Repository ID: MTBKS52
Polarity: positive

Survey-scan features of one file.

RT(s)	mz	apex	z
865	1022.470	3.6e1	-
865	538.197	3.5e1	-
865	484.277	3.2e1	-
865	967.528	2.2e1	-
865	618.437	1.7e1	-
865	503.222	2.4e1	-
865	640.130	1.6e1	-
866	184.989	5.6e1	-
866	616.425	2.6e1	-
866	521.223	2.1e1	-
867	223.994	3.2e1	-
867	502.225	4.9e1	-
867	186.989	2.7e1	-
868	1023.463	4.2e1	1
868	615.416	2.4e1	-
868	641.125	2.4e1	-
868	113.968	1.7e1	-
868	506.480	1.5e1	-
868	987.531	4.4e1	-
868	600.428	1.9e1	-
868	540.691	1.5e1	-
869	271.600	2.8e1	-
869	731.438	2.1e1	-
869	539.689	2.0e1	-
869	352.326	1.9e1	-
869	144.989	1.5e1	-
869	685.129	2.6e1	-
869	165.992	1.8e1	-
870	511.233	6.4e1	2
870	1019.462	2.8e1	-
870	512.734	2.3e1	-
870	304.982	2.1e1	-
870	367.194	2.1e1	-
870	732.462	1.8e1	-
870	625.312	1.7e1	-
870	781.325	1.7e1	-
870	578.205	5.2e1	1
870	141.988	3.8e1	-
870	502.729	2.7e1	-
871	1019.477	2.7e1	-
871	543.203	2.6e1	-
871	988.532	2.3e1	-
871	510.229	1.6e1	-
871	580.594	1.5e1	-
871	1023.478	4.4e1	-
871	484.284	3.4e1	-
871	760.502	2.1e1	-
871	841.540	1.7e1	-
872	536.197	3.7e1	-
872	786.551	3.3e1	-
872	433.246	3.2e1	-
872	512.231	3.9e1	-
872	786.535	3.6e1	-
872	947.528	3.0e1	-
872	540.699	2.6e1	-
873	143.965	4.8e1	-
873	302.986	4.5e1	-
873	270.600	4.3e1	-
873	542.201	3.6e1	-
873	731.431	3.0e1	-
873	186.985	3.0e1	-
873	724.476	2.8e1	1
873	562.421	2.4e1	-
873	269.099	4.2e1	-
873	772.527	3.7e1	-
873	497.319	2.6e1	-
873	141.002	2.4e1	-
873	706.456	2.2e1	-
873	659.411	1.8e1	-
873	727.497	1.5e1	-
874	641.341	1.7e1	-
874	705.465	5.5e1	-
874	723.472	4.9e1	-
874	291.613	4.4e1	2
874	113.017	3.4e1	-
874	536.188	2.7e1	-
875	967.561	4.5e1	-
875	291.112	2.2e1	-
875	1022.452	2.2e1	-
875	640.133	1.6e1	-
875	449.262	5.6e1	-
875	1023.476	3.2e1	-
875	685.137	1.9e1	-
876	184.992	6.4e1	-
876	506.260	5.8e1	-
876	141.960	1.8e1	-
877	271.101	6.2e1	1
877	433.239	3.3e1	-
877	257.268	3.3e1	-
877	352.327	1.9e1	-
878	302.985	3.5e1	-
879	433.234	2.6e1	-
879	484.275	1.6e1	-
879	580.215	1.5e1	-
880	682.381	4.4e1	-
880	290.618	3.4e1	-
880	639.139	2.9e1	-
880	158.966	1.7e1	-
880	467.275	6.4e1	-
880	616.419	5.5e1	-
880	737.400	4.1e1	-
880	738.392	3.7e1	-
880	101.073	2.9e1	-
880	668.370	2.5e1	-
880	634.636	1.5e1	-
881	617.425	5.8e1	1
881	624.324	4.6e1	2
881	537.206	4.4e1	-
881	740.499	4.2e1	-
881	269.181	2.8e1	-
881	145.958	2.3e1	-
881	811.382	2.2e1	-
881	641.118	2.1e1	-
881	388.141	1.9e1	-
881	367.627	1.9e1	-
881	241.887	1.8e1	-
881	138.983	1.5e1	-
881	534.506	1.5e1	-
881	383.191	5.9e1	-
881	655.353	3.2e1	-
881	813.385	2.0e1	-
881	1173.713	1.6e1	-
882	497.317	6.6e1	1
882	384.192	4.9e1	2
882	691.449	4.7e1	1
882	625.326	3.8e1	-
882	431.234	2.9e1	-
882	290.612	2.8e1	-
882	354.342	2.2e1	-
882	592.579	2.0e1	-
882	758.575	1.7e1	-
882	615.414	4.4e1	-
882	547.411	4.3e1	-
882	508.495	1.9e1	-
882	625.820	1.8e1	-
883	507.271	3.8e1	-
883	633.428	2.5e1	-
883	335.166	1.8e1	-
883	381.238	1.5e1	-
883	485.296	4.2e1	-
883	284.919	2.0e1	-
883	590.559	1.7e1	-
883	552.559	1.6e1	-
884	449.269	4.8e1	-
884	383.691	2.8e1	-
884	271.098	4.7e1	-
884	733.443	3.1e1	-
884	738.476	1.9e1	-
884	466.432	1.7e1	-
884	540.548	1.7e1	-
885	542.206	2.6e1	-
885	811.402	1.8e1	-
885	302.987	3.5e1	-
885	182.194	1.5e1	-
886	639.140	2.3e1	-
886	508.487	2.1e1	-
886	433.247	1.7e1	-
886	113.967	1.7e1	-
886	743.445	3.9e1	-
887	507.274	5.0e1	-
887	467.283	4.8e1	-
887	245.886	2.1e1	-
887	520.492	2.0e1	-
887	674.445	3.2e1	-
887	692.460	2.7e1	-
887	559.401	2.6e1	-
887	687.143	1.9e1	-
887	538.544	1.8e1	-
887	540.560	1.5e1	-
888	505.258	6.6e1	-
888	142.991	2.9e1	-
888	554.557	1.6e1	-
888	721.465	1.5e1	-
888	141.984	5.9e1	-
888	509.435	2.8e1	-
888	100.013	2.6e1	-
888	354.342	2.1e1	-
888	454.233	2.1e1	-
889	383.185	3.2e1	-
889	223.992	2.8e1	-
889	608.611	1.6e1	-
889	101.073	3.4e1	-
889	689.495	2.0e1	-
889	455.235	1.8e1	-
889	618.614	1.6e1	-
890	467.279	5.0e1	-
890	506.483	2.4e1	-
890	482.471	2.2e1	-
890	165.994	2.0e1	-
890	158.971	2.0e1	-
890	270.103	3.4e1	-
891	546.518	1.9e1	-
891	541.212	5.8e1	-
891	617.432	3.4e1	-
891	480.462	1.7e1	-
892	564.553	2.3e1	1
892	550.534	1.8e1	-
892	311.261	4.4e1	-
892	144.984	2.6e1	-
892	241.894	2.5e1	-
892	615.410	2.2e1	-
892	578.561	2.1e1	-
892	562.535	2.0e1	-
892	594.608	1.7e1	-
892	117.967	1.5e1	-
893	507.278	6.7e1	-
893	599.413	2.9e1	-
893	223.996	2.9e1	-
893	538.536	2.0e1	-
893	498.512	1.8e1	-
893	182.967	4.9e1	-
893	101.075	3.0e1	-
893	758.587	1.5e1	-
893	650.662	1.4e1	-
894	141.989	6.1e1	-
894	601.426	2.2e1	-
894	314.280	3.4e1	-
894	600.423	3.1e1	-
894	536.514	2.3e1	-
895	512.524	1.7e1	-
895	492.460	1.6e1	-
896	522.504	2.4e1	-
896	494.473	2.1e1	-
896	596.616	1.7e1	-
896	649.415	1.5e1	-
896	244.892	1.5e1	-
896	311.266	2.0e1	-
896	540.566	1.7e1	-
897	658.641	1.5e1	-
897	541.205	5.1e1	-
897	449.270	3.4e1	-
897	620.619	1.9e1	-
897	610.632	1.8e1	-
898	223.991	3.7e1	-
898	582.595	2.0e1	-
898	616.587	1.8e1	-
898	624.652	1.6e1	-
898	577.571	1.5e1	-
898	646.641	1.4e1	-
898	507.273	6.4e1	1
898	314.286	3.2e1	-
898	608.610	2.6e1	-
898	114.021	2.0e1	-
898	534.512	1.8e1	-
898	182.194	1.6e1	-
899	617.427	3.3e1	-
899	270.093	2.9e1	-
899	578.579	2.8e1	-
899	560.515	2.0e1	-
899	524.535	2.3e1	-
899	825.550	2.1e1	-
899	454.420	1.6e1	-
899	652.660	1.5e1	-
900	335.171	6.5e1	-
900	616.421	4.9e1	-
900	281.256	3.3e1	-
900	606.607	2.5e1	1
900	302.984	2.4e1	-
900	334.165	2.3e1	-
900	576.556	1.9e1	-
900	602.573	1.9e1	-
900	336.186	1.6e1	-
900	540.216	1.6e1	-
900	354.344	4.9e1	-
900	829.506	3.9e1	-
900	141.959	3.1e1	-
900	505.258	3.0e1	-
900	592.590	2.3e1	-
900	830.523	1.7e1	-
901	599.418	4.8e1	-
901	824.553	3.3e1	-
901	270.087	3.2e1	-
901	543.213	2.6e1	-
901	269.080	2.5e1	-
901	482.477	2.3e1	-
901	376.324	1.9e1	-
901	485.298	3.3e1	-
901	496.492	3.1e1	-
901	552.565	2.9e1	-
901	534.441	2.3e1	-
901	759.560	2.0e1	-
901	379.292	1.7e1	-
901	591.562	1.6e1	-
902	713.491	4.4e1	1
902	730.519	3.5e1	-
902	538.534	3.2e1	-
902	548.534	2.7e1	-
902	636.643	2.2e1	-
902	313.910	2.1e1	-
902	574.534	2.1e1	-
902	664.677	1.4e1	-
902	507.278	6.5e1	-
902	730.529	3.5e1	-
902	548.522	2.7e1	-
902	138.982	2.6e1	-
902	453.797	2.2e1	-
902	622.643	2.0e1	-
902	563.539	1.6e1	-
902	283.285	1.5e1	-
903	282.287	5.4e1	-
903	284.919	4.5e1	-
903	245.884	3.7e1	-
903	165.993	3.6e1	-
903	539.209	2.8e1	-
903	615.410	2.4e1	-
903	590.566	2.3e1	-
903	580.580	2.1e1	-
903	704.715	1.5e1	-
903	385.209	2.3e1	-
903	244.891	1.7e1	-
903	494.824	1.7e1	-
903	511.514	1.5e1	-
904	541.220	4.7e1	1
904	550.548	3.2e1	-
904	100.961	2.2e1	-
904	622.280	2.1e1	-
904	313.917	1.5e1	-
904	467.287	2.4e1	-
904	385.203	2.3e1	2
905	186.984	5.3e1	-
905	506.480	2.6e1	-
905	580.592	2.3e1	-
905	646.646	1.9e1	-
905	494.816	1.8e1	-
905	533.429	5.6e1	-
905	620.615	3.1e1	-
905	616.434	2.7e1	-
905	650.656	2.4e1	-
905	617.420	2.0e1	-
905	648.647	1.9e1	-
906	308.302	6.6e1	-
906	624.649	1.9e1	-
906	970.593	1.9e1	-
906	731.532	1.7e1	-
906	158.964	1.7e1	-
906	528.556	1.6e1	-
906	145.962	4.9e1	-
906	142.995	3.9e1	-
906	241.890	3.6e1	-
906	447.261	3.3e1	-
906	611.465	2.0e1	-
906	137.969	1.9e1	-
907	314.287	3.9e1	-
907	733.456	3.4e1	1
907	146.985	2.9e1	-
907	975.575	2.8e1	-
907	309.301	2.1e1	-
907	582.596	2.0e1	-
907	137.965	1.8e1	-
907	492.467	1.6e1	-
907	541.204	4.3e1	-
907	546.507	2.6e1	-
907	154.971	2.1e1	-
907	505.263	2.0e1	-
907	291.276	1.9e1	-
908	539.202	2.8e1	-
908	616.584	1.5e1	-
908	115.968	6.3e1	-
908	186.985	6.0e1	-
908	541.216	4.2e1	-
908	114.018	2.6e1	-
908	485.296	2.3e1	-
908	331.295	2.1e1	-
908	622.634	2.1e1	-
908	244.891	1.9e1	-
908	188.003	1.7e1	-
909	186.981	6.1e1	-
909	510.507	3.5e1	-
909	496.497	2.7e1	-
909	596.603	2.5e1	-
909	512.531	1.7e1	-
909	544.499	1.6e1	-
909	540.554	2.7e1	-
909	113.519	1.6e1	-
910	223.995	5.9e1	-
910	144.988	4.7e1	-
910	552.562	2.9e1	-
910	140.967	2.8e1	-
910	146.981	2.5e1	-
910	498.507	2.3e1	-
910	543.213	1.6e1	-
910	609.614	1.5e1	-
910	100.014	6.3e1	-
910	117.964	2.6e1	-
910	568.592	2.3e1	-
910	616.417	1.7e1	-
911	110.020	6.3e1	-
911	138.983	3.0e1	-
911	537.522	2.2e1	-
911	646.628	1.9e1	-
911	124.967	1.7e1	-
911	111.282	1.4e1	-
911	538.542	4.1e1	-
911	508.492	3.4e1	-
911	594.610	3.1e1	-
911	313.914	2.5e1	-
911	137.968	2.3e1	-
911	508.274	2.0e1	-
911	638.655	1.7e1	-
912	284.918	4.3e1	-
